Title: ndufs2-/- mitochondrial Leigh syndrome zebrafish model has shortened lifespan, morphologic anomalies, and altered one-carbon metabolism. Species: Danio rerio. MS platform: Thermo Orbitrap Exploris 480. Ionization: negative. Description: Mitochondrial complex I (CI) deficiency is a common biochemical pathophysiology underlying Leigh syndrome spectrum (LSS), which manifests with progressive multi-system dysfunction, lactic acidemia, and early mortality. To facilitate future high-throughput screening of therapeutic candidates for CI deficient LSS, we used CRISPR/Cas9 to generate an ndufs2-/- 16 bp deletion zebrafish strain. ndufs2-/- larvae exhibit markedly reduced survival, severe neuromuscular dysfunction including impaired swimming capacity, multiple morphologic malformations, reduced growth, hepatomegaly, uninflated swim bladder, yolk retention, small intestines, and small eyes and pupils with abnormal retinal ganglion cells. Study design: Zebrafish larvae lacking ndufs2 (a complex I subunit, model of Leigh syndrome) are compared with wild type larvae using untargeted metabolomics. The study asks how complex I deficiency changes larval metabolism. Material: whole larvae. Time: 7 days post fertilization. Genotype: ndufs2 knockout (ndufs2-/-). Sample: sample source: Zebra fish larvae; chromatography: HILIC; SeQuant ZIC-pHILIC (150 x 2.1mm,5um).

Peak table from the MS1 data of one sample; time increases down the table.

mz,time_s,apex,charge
547.120,475,1.4e5,-
306.077,477,1.6e6,-
228.000,477,1.4e6,1
115.004,477,1.2e6,-
111.009,477,8.9e5,-
359.074,477,8.2e5,-
113.036,477,7.9e5,-
226.013,477,7.8e5,-
294.030,477,5.4e5,-
372.117,477,5.0e5,-
244.131,477,4.8e5,-
114.020,477,4.5e5,-
395.084,477,3.9e5,-
278.043,477,2.5e5,-
228.010,477,2.3e5,-
302.136,477,1.9e5,-
250.040,477,1.9e5,-
343.050,477,1.7e5,-
298.029,477,1.7e5,-
182.032,478,4.4e5,-
259.094,478,3.7e5,-
325.116,478,3.4e5,-
384.099,478,3.1e5,-
114.937,478,1.8e5,-
544.264,478,1.8e5,-
347.026,478,1.7e5,-
323.074,478,1.4e5,-
200.050,479,2.2e6,1
129.020,479,1.5e6,-
307.080,479,1.2e6,-
254.016,479,1.2e6,-
300.040,479,8.5e5,-
161.057,479,6.9e5,-
172.958,479,6.3e5,-
233.031,479,5.9e5,-
307.068,479,3.6e5,-
175.031,479,3.1e5,-
184.011,479,2.5e5,-
282.110,479,2.3e5,-
221.067,479,1.9e5,-
